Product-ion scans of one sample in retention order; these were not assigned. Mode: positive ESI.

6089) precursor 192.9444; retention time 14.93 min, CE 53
51.6642,89|55.0616,77|55.9222,77|61.8232,81|66.1378,76|97.9744,82
117.2824,100|126.8225,89

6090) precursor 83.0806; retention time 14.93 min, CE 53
52.5518,100|57.9957,95

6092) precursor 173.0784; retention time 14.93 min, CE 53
50.0044,30|68.9864,34|72.0614,32|96.1129,33|162.0967,39|173.0783,100

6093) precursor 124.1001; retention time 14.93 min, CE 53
59.0680,36|77.0912,100|83.0110,22|97.9501,28

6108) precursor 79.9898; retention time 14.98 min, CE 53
58.1401,95|60.2079,90|60.3979,100|61.7875,90

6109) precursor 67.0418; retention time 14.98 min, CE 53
66.0340,64|67.0293,100

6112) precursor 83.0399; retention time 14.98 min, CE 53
60.0692,94|63.9701,90|69.8327,83|73.3579,100

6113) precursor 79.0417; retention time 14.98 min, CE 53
52.0186,100|53.0025,6|57.7910,4|60.8298,5|63.9979,10|79.0418,6

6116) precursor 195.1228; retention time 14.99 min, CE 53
92.0040,100|94.0221,81|149.1334,80|153.8080,83|154.0183,86

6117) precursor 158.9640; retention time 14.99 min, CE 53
50.2933,52|60.5592,66|69.1593,70|80.6614,67|86.6859,64|92.0018,100

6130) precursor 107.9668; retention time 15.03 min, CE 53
51.5913,60|52.1111,70|60.0167,72|65.2861,69|68.8519,79|79.0122,84
92.0012,100

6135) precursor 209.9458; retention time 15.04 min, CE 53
51.8193,79|53.0884,91|79.0417,100|84.2202,94|99.5456,97|115.6068,96

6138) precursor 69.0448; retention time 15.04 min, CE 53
56.3266,2|69.0450,100

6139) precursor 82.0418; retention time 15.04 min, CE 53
54.4151,24|55.0375,100|55.4442,28|58.9562,28

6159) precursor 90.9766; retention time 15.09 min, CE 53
63.4262,64|66.5889,64|73.0842,100

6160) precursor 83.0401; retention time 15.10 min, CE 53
51.4373,43|53.4743,44|54.2979,54|54.6561,44|56.0498,57|74.0968,100

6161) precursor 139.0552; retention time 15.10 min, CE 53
67.7501,35|77.0274,63|80.5311,34|82.6798,31|92.0463,51|92.1105,100

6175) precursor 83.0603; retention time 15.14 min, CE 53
80.8594,100

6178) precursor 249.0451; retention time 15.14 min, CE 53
58.0283,7|61.0021,16|61.9824,4|76.0388,6|77.0097,100|77.0275,83
79.0256,12|124.0186,85|126.0343,32|155.9906,67|158.0069,10|202.0369,14
249.0452,67

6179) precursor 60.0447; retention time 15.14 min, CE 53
60.0447,11|60.0560,2|60.0811,100

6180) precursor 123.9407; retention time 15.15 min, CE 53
73.2897,27|75.2572,24|77.0912,100|83.0790,27|85.1923,28|97.3371,28
114.3429,29

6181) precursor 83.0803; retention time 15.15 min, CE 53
50.6933,80|51.4012,77|67.1047,100|78.5995,96

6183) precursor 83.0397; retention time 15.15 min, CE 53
60.0651,54|69.3167,68|74.0967,100

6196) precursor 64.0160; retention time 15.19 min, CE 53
57.5558,34|62.3892,42|64.0183,100

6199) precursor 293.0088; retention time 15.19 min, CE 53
56.9012,15|92.0013,15|138.9820,16|151.9751,16|166.1658,17|169.9975,18
224.9913,17|225.0872,15|293.0095,100

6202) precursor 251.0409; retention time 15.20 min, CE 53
51.9466,18|55.8964,19|77.0097,66|77.0274,100|79.0056,54|124.0187,49
126.0146,31|128.0298,28|157.9867,90|207.0284,23|248.2322,21|251.0419,56

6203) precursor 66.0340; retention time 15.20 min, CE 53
50.6239,2|50.6598,3|58.2129,3|66.0341,100

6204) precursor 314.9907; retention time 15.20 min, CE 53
91.9995,25|92.0050,28|97.9385,17|100.8772,20|131.1423,21|132.9136,27
136.0102,52|189.7781,20|217.9322,28|314.9903,100

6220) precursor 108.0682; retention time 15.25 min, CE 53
58.0078,68|67.0419,69|72.0677,71|72.9125,74|77.0557,70|83.8710,71
92.0032,100

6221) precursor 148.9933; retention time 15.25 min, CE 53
53.0011,81|61.0540,88|85.1471,84|106.1760,100

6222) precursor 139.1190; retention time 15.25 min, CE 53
77.0276,50|78.1033,29|92.0051,45|92.1105,100|135.0829,37

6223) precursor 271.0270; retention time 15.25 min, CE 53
50.1864,30|50.2997,34|54.7827,37|54.9934,33|57.1353,31|64.6115,40
71.6833,42|92.0007,57|120.4750,42|132.8000,40|143.2160,43|149.4009,40
182.4154,38|271.0267,100

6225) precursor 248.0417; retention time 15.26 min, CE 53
76.0064,60|77.0096,68|77.0276,70|92.0028,58|124.0187,74|126.0353,42
132.0328,43|248.0420,100

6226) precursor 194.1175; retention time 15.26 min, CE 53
58.0655,39|95.0494,27|107.0490,96|118.0658,20|135.0440,88|149.0599,25
194.1179,100

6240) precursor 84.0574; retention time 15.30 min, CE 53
56.0498,62|84.0558,100

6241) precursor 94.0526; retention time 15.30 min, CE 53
52.0186,100|62.7437,36|94.0530,47

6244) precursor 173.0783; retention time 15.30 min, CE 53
74.9835,30|90.9769,31|129.9597,44|173.0784,100

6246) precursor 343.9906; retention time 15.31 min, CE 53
136.1374,33|150.9557,41|167.1148,31|169.0079,29|286.7702,38|327.2001,100

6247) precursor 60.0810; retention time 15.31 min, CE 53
60.0447,9|60.0560,3|60.0811,100

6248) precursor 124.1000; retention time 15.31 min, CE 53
59.0679,25|63.9514,26|77.0912,100

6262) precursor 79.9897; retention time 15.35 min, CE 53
59.7882,100|60.1913,94|75.2765,94

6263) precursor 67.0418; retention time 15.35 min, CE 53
53.8612,61|67.0415,100

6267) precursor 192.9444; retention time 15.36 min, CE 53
52.0534,69|64.8423,93|72.6478,87|74.8482,95|78.6051,81|92.0050,100
100.3793,81|104.2707,85

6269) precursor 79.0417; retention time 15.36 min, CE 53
52.0187,100|53.0024,5|53.9621,4|54.6094,4|63.9980,10|69.3185,4
79.0415,5

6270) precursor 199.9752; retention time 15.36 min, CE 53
51.8739,52|60.4859,68|65.5254,67|66.0913,58|90.9767,100|92.0039,71
98.2492,65|152.5400,78

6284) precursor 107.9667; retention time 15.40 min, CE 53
60.0854,81|63.9344,86|67.0417,100|72.0959,87|92.0057,93

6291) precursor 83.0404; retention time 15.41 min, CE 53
51.2152,80|65.0832,83|71.1154,100|73.8775,91|75.7544,85

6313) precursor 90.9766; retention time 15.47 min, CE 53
50.0155,100|54.1869,44|57.0649,44|70.5636,53|76.1880,47

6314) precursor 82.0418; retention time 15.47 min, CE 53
54.0341,32|55.0375,100|60.1114,26|64.7066,30|65.5379,32|66.2682,29

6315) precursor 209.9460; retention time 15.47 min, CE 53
82.9424,55|90.0033,68|92.0034,100|92.0929,62|98.8795,58|118.9532,67

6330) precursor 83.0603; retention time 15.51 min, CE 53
68.6577,100

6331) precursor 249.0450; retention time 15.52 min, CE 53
58.0283,4|61.0022,13|76.0387,7|77.0097,100|77.0275,78|79.0255,9
92.0007,4|95.0205,7|124.0186,82|126.0340,23|155.9907,69|158.0063,5
202.0369,11|249.0457,62

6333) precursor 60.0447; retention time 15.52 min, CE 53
60.0448,11|60.0560,3|60.0811,100

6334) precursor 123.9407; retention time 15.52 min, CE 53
59.0680,38|69.0644,23|77.0911,100

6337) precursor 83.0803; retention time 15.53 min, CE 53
57.3147,83|63.2935,100

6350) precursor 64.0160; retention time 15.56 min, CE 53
64.0185,100

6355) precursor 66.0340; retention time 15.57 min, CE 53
56.7606,3|66.0340,100

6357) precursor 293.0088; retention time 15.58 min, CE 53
52.9950,34|65.0348,44|67.9299,35|136.1789,49|232.0918,46|246.0322,43
293.0097,100

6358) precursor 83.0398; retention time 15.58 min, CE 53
51.0765,90|56.6206,83|59.0493,100|61.3120,90|62.7710,83|64.4576,98
77.2654,92

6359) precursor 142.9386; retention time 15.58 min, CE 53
61.0288,97|75.1747,83|104.1875,70|120.6059,100

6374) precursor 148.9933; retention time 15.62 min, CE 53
51.2067,71|53.4732,70|53.5243,88|63.2476,83|78.4819,89|86.6624,89
109.4150,100|132.8160,98

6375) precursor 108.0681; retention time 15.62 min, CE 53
52.4728,93|54.1303,100

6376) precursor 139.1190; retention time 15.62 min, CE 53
66.8828,33|77.0273,40|92.0042,55|92.0467,47|92.1103,100|121.0397,59

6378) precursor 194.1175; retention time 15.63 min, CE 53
50.9218,12|58.0654,32|107.0492,79|135.0441,71|194.1172,100

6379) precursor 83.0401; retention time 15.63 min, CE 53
50.3201,74|50.6379,74|54.6644,84|55.4396,85|57.4412,71|59.5082,75
61.9516,91|72.2643,90|74.7644,100|77.0511,82

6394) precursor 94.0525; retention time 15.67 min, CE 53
52.0186,100|52.4407,53|64.1621,56|66.6649,52|78.5886,62

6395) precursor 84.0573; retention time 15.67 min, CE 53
50.7120,86|60.9291,100|62.3028,87|72.3395,86|77.2028,81

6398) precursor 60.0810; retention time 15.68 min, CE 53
60.0448,11|60.0558,2|60.0811,100

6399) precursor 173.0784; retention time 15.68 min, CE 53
54.0867,30|54.5096,29|73.3056,31|85.8036,37|122.0148,31|126.5077,34
164.8254,34|173.0787,100

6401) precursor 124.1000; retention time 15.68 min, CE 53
68.9373,38|77.0911,100|98.9465,43

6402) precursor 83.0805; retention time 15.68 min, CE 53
52.7658,100|62.1444,97

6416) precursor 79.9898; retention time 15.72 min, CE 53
53.9723,75|58.3214,64|60.1089,83|62.2776,73|73.5717,90|77.3855,100

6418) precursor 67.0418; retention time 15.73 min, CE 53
55.7268,84|64.0599,100

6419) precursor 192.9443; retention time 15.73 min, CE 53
69.8938,70|88.1133,71|94.9262,66|129.0208,100|152.9240,80|164.0522,79
176.0812,76

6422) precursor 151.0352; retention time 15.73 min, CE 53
52.1540,45|57.4942,44|65.9749,56|66.7796,47|69.4168,51|75.2460,56
93.0219,52|98.5118,100

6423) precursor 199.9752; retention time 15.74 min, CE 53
61.0412,69|155.9227,76|157.1058,86|158.0914,100

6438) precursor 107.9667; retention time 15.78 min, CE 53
56.0901,81|56.6721,89|64.8431,91|67.5740,79|74.9365,100|75.5415,77

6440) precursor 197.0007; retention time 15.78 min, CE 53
72.9372,100|130.4044,39|144.2840,45|171.3494,41|172.3410,45|173.9856,46
183.6890,40

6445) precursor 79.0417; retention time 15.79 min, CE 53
50.8358,5|52.0186,100|53.0845,5|61.3951,5|63.7319,5|63.9979,7

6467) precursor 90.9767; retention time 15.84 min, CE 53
50.0155,56|52.9278,65|55.0503,61|73.0842,100|83.1016,78

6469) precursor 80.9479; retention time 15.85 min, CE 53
53.9978,33|54.0342,100|60.1632,1

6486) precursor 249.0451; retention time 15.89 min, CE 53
62.0020,11|77.0097,100|77.0275,97|77.0962,11|117.1432,13|124.0188,66
155.9907,57|202.0365,17|249.0458,66

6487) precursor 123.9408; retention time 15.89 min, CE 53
59.0679,32|77.0914,100

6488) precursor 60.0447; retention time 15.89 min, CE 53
52.0484,7|60.0447,100

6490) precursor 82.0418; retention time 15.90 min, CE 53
54.0343,47|55.0012,47|55.0376,100

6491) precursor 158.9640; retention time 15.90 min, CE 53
76.0588,97|78.0156,91|99.0224,100

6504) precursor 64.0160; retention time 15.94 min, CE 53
50.4506,38|57.3846,39|64.0186,100

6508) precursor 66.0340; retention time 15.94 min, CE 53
50.5111,3|51.9533,3|60.9023,3|66.0340,100

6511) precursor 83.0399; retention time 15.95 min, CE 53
51.8923,77|52.6502,82|72.8853,88|74.9123,92|80.6440,100

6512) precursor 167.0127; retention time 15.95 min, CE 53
63.5062,87|67.8748,85|79.1915,98|87.0137,91|91.9986,91|92.8213,91
99.1842,90|141.7280,100

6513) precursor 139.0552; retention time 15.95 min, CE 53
50.0988,31|51.7875,35|52.5012,35|67.8769,43|77.0277,81|92.1102,100
107.5052,41|108.4833,45|124.5928,42

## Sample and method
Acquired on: Thermo Q Exactive Orbitrap
Study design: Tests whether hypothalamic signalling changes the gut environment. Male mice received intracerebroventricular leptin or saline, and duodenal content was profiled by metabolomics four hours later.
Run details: run type: blank
Data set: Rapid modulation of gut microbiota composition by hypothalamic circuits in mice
